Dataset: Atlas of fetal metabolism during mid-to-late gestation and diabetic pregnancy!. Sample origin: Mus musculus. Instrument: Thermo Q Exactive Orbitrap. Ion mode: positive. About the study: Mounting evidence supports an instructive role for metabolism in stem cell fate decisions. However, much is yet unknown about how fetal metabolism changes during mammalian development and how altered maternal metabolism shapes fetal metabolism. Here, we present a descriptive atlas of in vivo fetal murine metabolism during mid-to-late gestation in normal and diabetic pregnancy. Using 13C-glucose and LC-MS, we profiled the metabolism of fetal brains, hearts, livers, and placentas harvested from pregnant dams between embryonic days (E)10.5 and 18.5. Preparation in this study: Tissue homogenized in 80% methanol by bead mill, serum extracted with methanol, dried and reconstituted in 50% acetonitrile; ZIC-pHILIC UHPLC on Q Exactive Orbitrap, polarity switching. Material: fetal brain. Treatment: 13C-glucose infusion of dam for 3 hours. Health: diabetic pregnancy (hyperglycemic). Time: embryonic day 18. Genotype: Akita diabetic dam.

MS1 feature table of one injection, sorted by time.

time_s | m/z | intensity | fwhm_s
924 | 143.0481 | 7.2e3 | 302
924 | 118.0517 | 7.1e3 | 201
924 | 171.0531 | 5.0e3 | 49
924 | 226.1791 | 4.9e3 | 108
924 | 189.1226 | 4.9e3 | 132
924 | 313.9325 | 4.5e3 | 84
924 | 198.0161 | 4.4e3 | 49
924 | 170.1283 | 4.4e3 | 18
924 | 135.0801 | 4.1e3 | 94
924 | 306.1800 | 4.0e3 | 28
928 | 212.0580 | 5.4e4 | 28
928 | 212.1253 | 5.2e4 | 24
928 | 209.0683 | 3.7e4 | 266
931 | 103.1231 | 1.1e4 | 296
931 | 166.0494 | 4.5e3 | 67
935 | 331.9430 | 5.5e3 | 132
935 | 117.0910 | 4.5e3 | 66
935 | 139.1113 | 4.4e3 | 130
935 | 103.0867 | 3.9e3 | 32
935 | 245.1488 | 3.6e3 | 45
938 | 212.1282 | 7.1e4 | 132
938 | 212.0715 | 1.2e4 | 49
938 | 157.0854 | 5.4e3 | 177
938 | 136.9458 | 5.3e3 | 252
938 | 220.1769 | 5.0e3 | 129
938 | 156.1378 | 4.1e3 | 56
945 | 212.0151 | 3.6e4 | 21
945 | 212.0489 | 1.2e4 | 73
945 | 253.1465 | 5.2e3 | 279
945 | 84.0447 | 4.3e3 | 109
945 | 118.0904 | 4.3e3 | 17
949 | 294.0240 | 1.0e4 | 199
949 | 432.8854 | 8.5e3 | 244
949 | 335.1563 | 6.4e3 | 272
949 | 142.0514 | 5.7e3 | 170
949 | 174.1484 | 4.7e3 | 45
949 | 352.9199 | 4.4e3 | 32
949 | 261.1586 | 4.1e3 | 20
952 | 212.0777 | 1.2e4 | 205
952 | 290.0334 | 1.2e4 | 292
952 | 212.1203 | 9.0e3 | 98
952 | 194.0976 | 5.5e3 | 154
952 | 201.1229 | 5.2e3 | 105
956 | 221.0163 | 1.4e4 | 295
956 | 172.1094 | 5.0e3 | 31
956 | 118.0905 | 4.7e3 | 55
956 | 200.2005 | 4.6e3 | 35
956 | 199.0140 | 4.4e3 | 213
959 | 300.2010 | 5.2e3 | 28
959 | 334.9598 | 4.6e3 | 87
959 | 213.1228 | 4.6e3 | 172
959 | 239.1481 | 4.4e3 | 31
959 | 116.0018 | 3.9e3 | 24
962 | 212.1381 | 1.2e4 | 21
962 | 257.9664 | 8.8e3 | 188
962 | 450.0084 | 5.7e3 | 163
962 | 143.0698 | 4.9e3 | 48
962 | 459.9053 | 3.8e3 | 31
962 | 427.9306 | 3.8e3 | 28
966 | 212.0583 | 5.6e4 | 17
966 | 212.1255 | 5.2e4 | 14
966 | 346.9805 | 3.3e4 | 195
966 | 212.0672 | 9.6e3 | 80
966 | 102.0131 | 6.9e3 | 247
966 | 445.0537 | 5.4e3 | 52
966 | 172.1691 | 4.9e3 | 154
966 | 88.0581 | 3.7e3 | 35
970 | 280.9827 | 8.4e3 | 272
970 | 541.0409 | 5.1e3 | 97
970 | 213.0156 | 4.4e3 | 31
970 | 124.0435 | 4.0e3 | 31
973 | 403.9362 | 8.8e3 | 181
973 | 454.8676 | 7.0e3 | 231
973 | 304.9356 | 5.7e3 | 178
973 | 249.1953 | 4.4e3 | 41
976 | 370.9805 | 1.6e4 | 227
976 | 373.9436 | 1.5e4 | 210
976 | 352.9701 | 7.4e3 | 206
976 | 153.0502 | 5.1e3 | 104
976 | 213.0639 | 4.9e3 | 55
976 | 112.0757 | 4.5e3 | 28
976 | 245.1488 | 4.4e3 | 55
976 | 382.1986 | 4.3e3 | 28
980 | 89.1076 | 1.4e5 | 317
980 | 212.0739 | 1.3e4 | 69
980 | 157.0280 | 1.1e4 | 463
980 | 256.9823 | 9.9e3 | 235
980 | 437.8971 | 6.9e3 | 177
980 | 123.0070 | 5.3e3 | 128
980 | 355.9441 | 4.5e3 | 83
980 | 299.9552 | 4.5e3 | 94
980 | 471.8815 | 4.2e3 | 28
983 | 274.9929 | 3.1e4 | 213
983 | 269.0035 | 1.3e4 | 196
983 | 452.8791 | 1.2e4 | 209
983 | 453.9010 | 8.0e3 | 196
983 | 260.9967 | 5.7e3 | 115
983 | 118.0818 | 4.3e3 | 45
983 | 271.2257 | 4.1e3 | 52
983 | 340.0400 | 3.6e3 | 28
